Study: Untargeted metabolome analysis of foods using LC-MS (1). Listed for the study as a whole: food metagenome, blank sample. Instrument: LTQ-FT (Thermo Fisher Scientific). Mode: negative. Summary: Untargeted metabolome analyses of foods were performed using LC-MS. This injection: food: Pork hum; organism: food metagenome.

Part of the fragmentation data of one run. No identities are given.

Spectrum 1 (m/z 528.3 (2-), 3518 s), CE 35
(519.4 999)
(941.6 131)
(942.6 48)

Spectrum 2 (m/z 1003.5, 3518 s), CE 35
(292.3 113)
(470.0 277)
(551.3 181)
(651.4 445)
(690.4 224)
(762.7 173)
(813.9 199)
(882.2 999)
(914.2 378)
(933.8 205)
(940.0 139)
(941.5 96)
(952.8 231)
(956.6 538)
(968.4 156)
(975.7 351)
(977.5 285)
(987.0 173)

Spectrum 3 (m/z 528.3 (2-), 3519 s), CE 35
(519.6 999)
(520.4 36)
(941.6 132)
(942.6 68)

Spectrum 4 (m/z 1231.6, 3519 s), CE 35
(719.3 60)
(863.3 102)
(881.5 253)
(907.5 92)
(925.2 84)
(943.7 89)
(949.2 101)
(967.4 135)
(977.4 67)
(989.7 74)
(1009.5 96)
(1025.5 220)
(1042.4 117)
(1043.5 448)
(1051.5 157)
(1061.6 121)
(1085.5 122)
(1170.7 97)
(1171.6 172)
(1189.0 205)
(1189.6 999)
(1209.1 106)

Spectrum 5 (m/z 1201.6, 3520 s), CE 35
(749.4 73)
(871.6 62)
(907.4 97)
(923.6 90)
(924.5 60)
(925.5 154)
(926.6 82)
(949.4 69)
(967.5 629)
(968.5 208)
(995.5 203)
(996.5 105)
(1009.5 143)
(1010.6 86)
(1013.6 201)
(1014.6 91)
(1051.5 224)
(1052.6 96)
(1141.5 353)
(1142.6 164)
(1159.6 999)
(1160.7 699)

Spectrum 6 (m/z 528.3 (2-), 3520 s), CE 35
(519.5 999)
(941.6 177)
(942.7 45)

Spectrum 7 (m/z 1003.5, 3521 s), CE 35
(311.1 371)
(451.1 131)
(550.1 319)
(551.3 328)
(662.4 380)
(759.3 100)
(820.2 124)
(883.0 139)
(887.8 235)
(910.9 190)
(924.4 131)
(941.3 130)
(949.4 280)
(956.2 78)
(958.7 865)
(974.7 999)
(986.0 779)

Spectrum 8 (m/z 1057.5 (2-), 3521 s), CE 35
(525.6 42)
(537.5 47)
(615.5 92)
(641.5 56)
(713.5 322)
(731.5 39)
(733.5 50)
(879.5 172)
(923.6 139)
(941.5 999)
(977.7 374)
(983.6 57)
(995.6 45)
(1021.4 43)
(1039.5 758)

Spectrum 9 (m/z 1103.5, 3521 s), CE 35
(528.5 82)
(563.1 53)
(625.1 115)
(664.8 69)
(704.6 58)
(773.6 41)
(776.4 72)
(812.8 93)
(827.8 70)
(853.5 108)
(873.3 108)
(943.3 999)
(998.4 99)
(1008.5 65)
(1017.7 82)
(1043.4 170)
(1045.4 56)
(1052.5 200)
(1060.5 95)
(1061.5 422)
(1086.0 109)
(1087.5 101)

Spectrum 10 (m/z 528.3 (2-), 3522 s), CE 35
(519.5 999)
(941.6 130)
(942.6 59)

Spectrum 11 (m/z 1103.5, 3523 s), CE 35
(536.3 82)
(792.6 98)
(803.7 152)
(807.6 103)
(839.8 148)
(843.4 119)
(889.2 183)
(930.5 338)
(942.1 351)
(943.5 522)
(975.6 118)
(1003.1 75)
(1007.7 107)
(1008.9 410)
(1033.4 195)
(1048.6 94)
(1061.6 999)
(1063.8 333)
(1067.6 132)
(1073.5 583)
(1083.0 350)
(1086.1 235)

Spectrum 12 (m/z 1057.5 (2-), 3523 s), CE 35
(537.5 45)
(615.5 111)
(641.5 46)
(713.5 297)
(731.6 39)
(733.6 97)
(831.5 62)
(879.5 199)
(911.5 47)
(923.6 102)
(941.5 999)
(977.5 321)
(983.5 65)
(995.6 47)
(1021.4 58)
(1039.5 615)

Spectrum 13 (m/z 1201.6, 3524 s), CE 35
(872.5 92)
(908.1 56)
(924.5 59)
(926.6 65)
(967.6 117)
(968.5 399)
(969.7 126)
(996.6 97)
(997.4 42)
(1010.5 60)
(1011.5 60)
(1014.6 121)
(1015.4 41)
(1032.6 44)
(1052.6 206)
(1053.6 54)
(1057.5 70)
(1142.5 332)
(1143.6 95)
(1159.4 62)
(1160.5 999)
(1161.6 293)

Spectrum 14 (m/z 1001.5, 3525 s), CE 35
(597.3 193)
(631.5 348)
(651.6 999)
(670.9 77)
(798.7 678)
(818.9 777)
(835.7 392)
(866.5 721)
(897.9 557)
(903.0 143)
(939.8 365)
(943.7 738)
(944.4 182)
(957.6 160)
(959.7 414)
(969.2 166)
(980.1 569)
(982.8 447)
(983.8 133)

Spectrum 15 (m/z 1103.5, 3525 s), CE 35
(643.3 30)
(653.7 324)
(669.6 134)
(842.8 53)
(853.3 51)
(856.5 67)
(876.6 92)
(887.1 139)
(897.6 132)
(925.7 35)
(943.3 353)
(1007.3 66)
(1008.2 80)
(1009.6 164)
(1013.9 126)
(1045.3 160)
(1049.7 110)
(1059.6 134)
(1061.5 999)
(1068.0 104)
(1086.2 305)
(1087.6 694)

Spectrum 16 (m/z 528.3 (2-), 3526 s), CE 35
(519.5 999)
(941.6 129)
(942.6 53)

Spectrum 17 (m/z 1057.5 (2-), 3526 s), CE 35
(537.6 39)
(615.6 89)
(641.6 35)
(713.4 299)
(731.4 46)
(733.5 99)
(879.6 149)
(923.5 139)
(941.6 999)
(977.6 375)
(983.7 56)
(995.5 68)
(1021.4 32)
(1039.5 640)

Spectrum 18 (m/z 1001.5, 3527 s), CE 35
(497.5 469)
(599.4 179)
(641.7 269)
(651.6 152)
(659.6 293)
(793.4 122)
(920.0 571)
(921.1 99)
(921.8 474)
(926.4 419)
(939.5 163)
(941.5 148)
(943.6 999)
(982.9 191)
(983.5 183)

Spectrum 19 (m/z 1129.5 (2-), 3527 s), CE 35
(995.6 100)
(1017.2 31)
(1039.7 83)
(1057.6 999)
(1099.7 67)
(1159.4 94)
(1201.5 962)
(1995.6 80)

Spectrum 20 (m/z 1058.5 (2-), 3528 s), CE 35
(537.4 66)
(555.6 62)
(615.6 87)
(616.6 55)
(641.6 56)
(713.4 386)
(714.5 255)
(733.5 92)
(734.5 53)
(879.5 181)
(880.6 140)
(923.5 105)
(924.6 132)
(941.6 999)
(942.6 918)
(977.6 340)
(978.6 313)
(983.7 78)
(984.6 98)
(996.6 65)
(1039.6 747)
(1040.5 619)

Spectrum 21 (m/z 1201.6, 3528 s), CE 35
(720.7 42)
(863.5 42)
(864.4 49)
(872.7 51)
(924.6 54)
(926.6 53)
(967.7 150)
(968.5 340)
(969.6 84)
(996.6 124)
(997.6 45)
(1010.5 109)
(1011.4 45)
(1014.6 186)
(1032.6 53)
(1052.4 163)
(1053.7 54)
(1070.6 44)
(1142.5 428)
(1143.6 169)
(1160.5 999)
(1161.5 307)

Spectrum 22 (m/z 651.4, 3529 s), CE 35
(409.4 79)
(427.6 87)
(445.5 37)
(465.6 87)
(471.8 53)
(473.4 175)
(475.5 343)
(481.6 236)
(487.7 41)
(497.5 74)
(517.3 122)
(529.5 442)
(531.6 59)
(547.5 88)
(553.6 47)
(571.5 122)
(591.6 154)
(592.8 42)
(613.2 34)
(633.5 999)
(634.5 106)

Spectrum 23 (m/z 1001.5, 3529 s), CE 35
(402.1 211)
(497.8 101)
(499.9 36)
(549.0 34)
(583.7 193)
(651.6 999)
(803.4 121)
(832.3 47)
(833.3 83)
(843.7 57)
(897.6 34)
(899.4 95)
(915.2 105)
(921.7 87)
(927.7 86)
(929.2 96)
(941.9 73)
(942.6 76)
(943.4 451)
(944.7 127)
(958.7 86)
(984.8 273)

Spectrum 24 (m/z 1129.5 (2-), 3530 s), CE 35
(1057.5 999)
(1111.9 81)
(1159.4 64)
(1201.6 866)
(1828.7 32)
(1995.1 42)

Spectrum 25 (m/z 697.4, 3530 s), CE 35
(484.1 231)
(504.4 423)
(528.7 568)
(533.4 558)
(566.7 272)
(573.4 320)
(581.2 192)
(593.2 722)
(607.1 348)
(615.7 236)
(618.2 193)
(629.5 816)
(650.8 299)
(651.5 362)
(653.2 412)
(654.6 999)
(661.1 219)
(665.4 323)
(666.5 254)
(678.7 348)
(679.6 333)
(688.2 542)

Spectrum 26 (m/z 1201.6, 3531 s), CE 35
(864.5 63)
(872.6 43)
(908.5 63)
(924.6 57)
(926.5 79)
(967.4 81)
(968.6 259)
(969.5 111)
(996.6 109)
(997.6 44)
(1010.6 76)
(1013.7 42)
(1014.6 136)
(1032.6 43)
(1052.6 112)
(1056.6 48)
(1100.7 47)
(1142.6 421)
(1143.6 128)
(1159.4 43)
(1160.6 999)
(1161.6 428)

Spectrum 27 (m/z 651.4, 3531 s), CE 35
(407.4 35)
(425.5 64)
(427.5 127)
(434.9 49)
(443.3 53)
(457.2 31)
(465.4 54)
(473.5 194)
(475.4 343)
(481.5 232)
(525.5 31)
(529.6 297)
(531.4 32)
(547.5 118)
(571.6 201)
(591.5 157)
(620.4 47)
(633.4 999)

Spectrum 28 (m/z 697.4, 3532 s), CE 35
(203.0 207)
(328.5 509)
(347.4 227)
(369.2 207)
(383.4 526)
(385.4 239)
(415.4 315)
(439.3 602)
(453.1 629)
(481.6 212)
(494.7 299)
(522.2 257)
(557.4 673)
(565.4 425)
(609.4 581)
(639.3 466)
(650.8 238)
(651.4 519)
(652.9 999)
(661.6 465)
(668.2 235)
(679.3 982)

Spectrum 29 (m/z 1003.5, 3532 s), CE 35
(351.6 31)
(526.9 721)
(527.5 57)
(549.4 102)
(599.3 90)
(619.4 106)
(651.6 817)
(652.6 999)
(653.6 344)
(718.6 135)
(823.8 228)
(868.6 272)
(938.2 163)
(941.7 91)
(943.7 279)
(959.1 142)
(964.1 220)
(974.1 75)
(979.1 48)
(985.5 485)

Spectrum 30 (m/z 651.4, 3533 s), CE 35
(409.3 57)
(410.5 64)
(425.5 111)
(427.4 82)
(428.5 67)
(473.5 178)
(474.5 105)
(475.6 301)
(476.6 229)
(481.5 177)
(482.5 90)
(499.4 56)
(529.5 303)
(530.5 118)
(531.5 63)
(547.4 77)
(556.7 59)
(571.6 134)
(572.5 101)
(591.4 133)
(633.5 999)
(634.4 541)

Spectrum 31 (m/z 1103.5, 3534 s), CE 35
(859.2 183)
(863.6 281)
(880.0 173)
(895.4 189)
(925.1 199)
(941.6 179)
(950.4 193)
(957.6 171)
(959.4 187)
(973.5 177)
(1040.7 188)
(1041.9 999)
(1046.6 276)
(1057.0 326)
(1057.7 255)
(1059.5 658)
(1063.1 555)
(1063.8 256)
(1070.4 324)
(1072.2 644)
(1081.0 188)
(1081.6 198)

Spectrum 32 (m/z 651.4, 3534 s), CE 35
(407.5 30)
(409.4 80)
(425.6 50)
(427.5 123)
(443.3 65)
(465.6 37)
(473.5 260)
(475.5 330)
(481.4 184)
(497.4 49)
(499.1 51)
(517.6 132)
(529.4 307)
(531.5 62)
(533.5 62)
(545.6 65)
(547.3 116)
(571.5 106)
(591.5 239)
(633.5 999)

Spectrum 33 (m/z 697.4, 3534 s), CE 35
(253.1 981)
(290.6 285)
(351.6 308)
(353.2 337)
(368.5 620)
(369.5 443)
(372.2 390)
(439.5 999)
(462.5 361)
(570.6 454)
(579.0 293)
(583.8 586)
(600.8 300)
(607.0 436)
(629.4 319)
(636.4 570)
(639.1 226)
(653.7 568)
(659.0 485)
(667.4 329)
(676.7 568)
(679.4 848)

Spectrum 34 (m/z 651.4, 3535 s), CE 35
(409.4 48)
(410.5 48)
(411.4 71)
(425.4 46)
(427.4 80)
(428.5 61)
(473.4 286)
(474.6 170)
(475.6 317)
(476.5 158)
(481.5 167)
(482.6 125)
(517.5 124)
(529.5 398)
(530.4 156)
(547.0 57)
(553.8 39)
(571.6 130)
(591.4 229)
(592.5 72)
(633.5 999)
(634.5 678)

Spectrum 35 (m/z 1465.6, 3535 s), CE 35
(799.1 263)
(809.7 999)
(1105.4 400)
(1213.0 113)
(1237.0 121)
(1279.8 352)
(1406.7 275)
(1407.5 409)
(1423.5 604)
(1446.6 322)

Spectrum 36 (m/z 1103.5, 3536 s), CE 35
(858.6 284)
(866.7 412)
(910.6 999)
(917.0 786)
(923.6 222)
(926.7 398)
(936.4 188)
(941.6 380)
(957.6 301)
(999.2 181)
(1000.6 147)
(1001.6 735)
(1005.4 147)
(1021.2 170)
(1033.4 281)
(1041.0 902)
(1057.4 818)
(1059.2 375)
(1072.1 441)
(1074.6 136)
(1081.5 183)
(1085.5 716)

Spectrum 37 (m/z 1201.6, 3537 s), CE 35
(605.5 31)
(719.5 47)
(763.5 46)
(845.5 36)
(851.6 33)
(863.4 67)
(871.6 105)
(907.5 83)
(923.6 83)
(925.6 124)
(949.4 46)
(967.5 376)
(995.5 166)
(1009.5 148)
(1013.5 203)
(1031.6 46)
(1051.5 117)
(1055.6 52)
(1099.5 54)
(1117.6 41)
(1141.6 365)
(1159.5 999)

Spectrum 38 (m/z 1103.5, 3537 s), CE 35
(526.4 686)
(592.6 228)
(637.4 176)
(688.3 188)
(734.4 145)
(908.7 149)
(929.8 296)
(941.6 495)
(942.4 350)
(960.8 259)
(973.5 185)
(1001.5 188)
(1005.5 151)
(1033.4 202)
(1057.9 999)
(1059.4 527)
(1060.6 378)
(1066.0 215)
(1068.1 317)
(1073.2 539)
(1075.0 391)
(1085.6 378)

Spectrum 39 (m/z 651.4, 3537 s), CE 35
(409.5 58)
(425.4 81)
(427.5 93)
(428.5 56)
(455.7 39)
(465.5 49)
(473.5 161)
(474.5 63)
(475.5 260)
(476.5 75)
(481.5 110)
(517.4 83)
(518.5 58)
(529.3 311)
(530.5 118)
(531.5 84)
(571.5 182)
(575.6 41)
(591.5 217)
(592.4 55)
(633.5 999)
(634.6 440)

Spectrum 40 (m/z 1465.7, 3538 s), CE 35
(812.7 259)
(1274.5 341)
(1363.9 999)
(1401.5 426)
(1433.7 179)
(1438.7 104)
(1447.9 524)

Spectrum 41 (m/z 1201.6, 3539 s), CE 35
(719.6 63)
(749.3 62)
(763.5 42)
(851.5 43)
(863.4 102)
(871.6 84)
(881.5 41)
(907.4 118)
(923.5 102)
(925.5 135)
(967.4 659)
(977.5 52)
(995.6 249)
(1009.5 144)
(1013.5 309)
(1031.6 112)
(1051.6 243)
(1055.5 72)
(1099.5 73)
(1117.5 97)
(1141.5 342)
(1159.6 999)

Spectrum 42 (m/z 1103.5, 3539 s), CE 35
(365.3 180)
(477.4 249)
(510.4 331)
(836.7 494)
(837.6 156)
(846.4 191)
(847.6 278)
(863.7 165)
(895.5 156)
(941.4 305)
(960.0 210)
(987.8 158)
(991.0 235)
(1001.0 920)
(1033.7 786)
(1040.3 244)
(1042.3 209)
(1043.3 236)
(1059.5 999)
(1081.2 461)
(1085.2 267)
(1088.9 168)

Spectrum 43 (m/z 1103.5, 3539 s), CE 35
(496.1 267)
(609.3 218)
(773.2 823)
(838.8 132)
(853.3 191)
(927.8 511)
(941.4 396)
(958.7 145)
(960.6 347)
(973.6 277)
(974.7 538)
(1031.7 108)
(1032.5 340)
(1044.7 182)
(1045.5 521)
(1064.5 470)
(1073.4 230)
(1081.8 377)
(1082.5 559)
(1085.7 999)
(1086.9 255)

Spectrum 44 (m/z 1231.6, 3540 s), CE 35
(719.7 38)
(749.3 39)
(781.4 48)
(791.7 32)
(817.5 34)
(863.6 81)
(877.5 31)
(881.5 95)
(907.5 57)
(923.4 63)
(925.5 93)
(967.4 275)
(1007.5 62)
(1009.4 121)
(1025.6 226)
(1043.4 299)
(1051.5 70)
(1061.6 56)
(1069.4 33)
(1085.6 55)
(1171.6 446)
(1189.6 999)

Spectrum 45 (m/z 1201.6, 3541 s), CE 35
(701.5 39)
(719.5 65)
(749.5 87)
(763.5 55)
(851.5 50)
(863.4 122)
(871.5 126)
(881.4 48)
(907.5 131)
(923.4 126)
(925.5 149)
(967.4 670)
(977.7 38)
(995.5 147)
(1009.4 144)
(1013.6 340)
(1031.5 64)
(1051.5 266)
(1055.6 58)
(1099.6 39)
(1141.6 348)
(1159.5 999)

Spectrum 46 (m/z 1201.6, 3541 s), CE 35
(719.5 97)
(809.4 93)
(863.6 104)
(871.6 197)
(872.6 102)
(907.5 97)
(923.5 112)
(925.6 139)
(967.4 872)
(968.5 331)
(995.4 255)
(996.6 105)
(1009.4 117)
(1010.4 127)
(1013.5 284)
(1014.6 140)
(1051.4 387)
(1052.5 141)
(1141.5 354)
(1142.5 245)
(1159.5 999)
(1160.7 456)

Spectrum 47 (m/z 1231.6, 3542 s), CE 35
(863.6 67)
(871.5 52)
(881.4 107)
(923.5 64)
(925.5 75)
(967.5 353)
(968.6 182)
(1007.5 61)
(1009.5 113)
(1025.5 251)
(1026.6 105)
(1043.5 231)
(1044.6 127)
(1051.5 162)
(1052.4 72)
(1061.4 119)
(1085.5 97)
(1086.6 55)
(1171.6 412)
(1172.6 201)
(1189.5 999)
(1190.5 652)

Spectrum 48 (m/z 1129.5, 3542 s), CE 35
(719.8 42)
(732.4 77)
(737.1 98)
(887.7 35)
(971.6 100)
(977.7 34)
(1026.4 48)
(1038.6 76)
(1055.4 57)
(1057.6 999)
(1066.2 39)
(1071.7 44)
(1084.9 50)
(1106.9 155)
(1111.9 109)

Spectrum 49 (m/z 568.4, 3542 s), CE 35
(508.4 999)

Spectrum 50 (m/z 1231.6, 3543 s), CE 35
(863.5 67)
(881.5 52)
(923.6 44)
(924.7 42)
(925.5 56)
(926.5 55)
(967.4 309)
(968.6 91)
(1009.5 67)
(1010.4 45)
(1025.5 198)
(1026.5 75)
(1043.5 226)
(1044.6 142)
(1051.5 114)
(1052.6 70)
(1061.6 61)
(1085.7 49)
(1171.5 273)
(1172.6 195)
(1189.6 999)
(1190.6 431)

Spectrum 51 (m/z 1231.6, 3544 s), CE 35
(864.5 60)
(924.6 78)
(926.5 63)
(967.8 87)
(968.5 166)
(969.5 64)
(1008.6 77)
(1009.9 57)
(1010.6 65)
(1026.4 259)
(1027.7 101)
(1043.5 69)
(1044.5 205)
(1045.6 70)
(1052.5 162)
(1062.7 105)
(1086.3 66)
(1172.4 437)
(1173.5 250)
(1190.0 286)
(1190.7 999)
(1191.5 460)

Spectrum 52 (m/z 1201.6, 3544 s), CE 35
(719.4 83)
(763.4 82)
(863.6 154)
(871.4 152)
(907.6 119)
(923.5 103)
(924.5 82)
(925.5 188)
(949.3 81)
(967.4 745)
(968.6 353)
(995.5 255)
(1009.5 158)
(1013.4 248)
(1014.6 146)
(1031.6 100)
(1051.5 354)
(1052.4 85)
(1141.5 318)
(1142.6 146)
(1159.5 999)
(1160.7 390)

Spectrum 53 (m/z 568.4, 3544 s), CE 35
(508.5 999)

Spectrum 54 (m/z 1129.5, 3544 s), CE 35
(600.6 125)
(632.6 32)
(848.7 56)
(895.3 82)
(979.6 36)
(980.8 33)
(983.4 54)
(1027.6 378)
(1028.5 224)
(1029.8 125)
(1040.7 51)
(1057.5 999)
(1058.6 658)
(1059.5 45)
(1087.7 144)
(1088.5 96)
(1111.6 105)

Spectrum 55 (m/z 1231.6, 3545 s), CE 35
(751.0 66)
(878.4 54)
(924.6 75)
(949.9 42)
(967.6 54)
(968.6 262)
(969.6 98)
(1010.4 65)
(1025.8 97)
(1026.6 224)
(1027.6 103)
(1043.8 67)
(1044.6 181)
(1045.5 61)
(1052.5 106)
(1062.4 50)
(1070.6 42)
(1130.6 54)
(1172.5 280)
(1173.6 152)
(1190.5 999)
(1191.6 424)

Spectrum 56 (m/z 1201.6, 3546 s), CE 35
(863.5 105)
(871.6 204)
(907.5 122)
(923.5 149)
(925.5 219)
(926.5 94)
(967.5 810)
(968.4 322)
(995.5 210)
(996.5 96)
(1009.4 184)
(1010.4 98)
(1013.6 283)
(1014.6 119)
(1031.5 104)
(1051.5 309)
(1052.5 200)
(1117.9 85)
(1141.4 261)
(1142.6 159)
(1159.5 999)
(1160.7 433)

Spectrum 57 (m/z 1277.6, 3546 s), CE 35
(750.5 67)
(751.8 81)
(909.7 34)
(925.7 37)
(926.5 54)
(948.4 46)
(971.3 999)
(1013.0 42)
(1013.6 202)
(1044.8 37)
(1115.5 240)
(1122.2 57)
(1133.6 254)
(1191.0 60)
(1201.6 65)
(1203.7 41)
(1217.4 82)
(1246.9 59)
(1251.3 164)
(1256.0 144)
(1258.4 79)
(1259.6 48)

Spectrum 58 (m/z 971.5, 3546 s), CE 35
(539.4 99)
(555.5 44)
(601.3 38)
(634.1 62)
(645.6 49)
(659.3 39)
(809.1 46)
(809.7 699)
(821.5 52)
(851.6 999)
(873.3 61)
(877.0 69)
(881.9 52)
(891.6 54)
(911.7 61)
(926.6 31)
(927.9 63)
(929.3 41)
(941.6 36)
(948.8 77)
(953.4 269)

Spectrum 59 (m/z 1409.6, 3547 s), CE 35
(865.6 75)
(875.2 75)
(892.5 180)
(940.6 97)
(964.5 140)
(1024.6 234)
(1142.5 127)
(1153.7 434)
(1177.3 47)
(1203.0 118)
(1203.9 97)
(1206.3 120)
(1245.5 149)
(1253.8 229)
(1303.2 224)
(1305.7 285)
(1337.5 64)
(1349.9 175)
(1366.4 106)
(1368.2 92)
(1369.6 999)
(1390.5 200)

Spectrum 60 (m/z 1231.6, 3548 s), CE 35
(864.5 74)
(882.4 52)
(908.4 55)
(924.7 63)
(926.3 109)
(967.6 91)
(968.5 210)
(969.5 65)
(1010.5 103)
(1025.7 66)
(1026.5 223)
(1027.6 93)
(1043.5 75)
(1044.5 250)
(1045.6 92)
(1052.0 74)
(1052.7 67)
(1172.6 434)
(1173.6 129)
(1189.7 154)
(1190.5 999)
(1191.6 483)
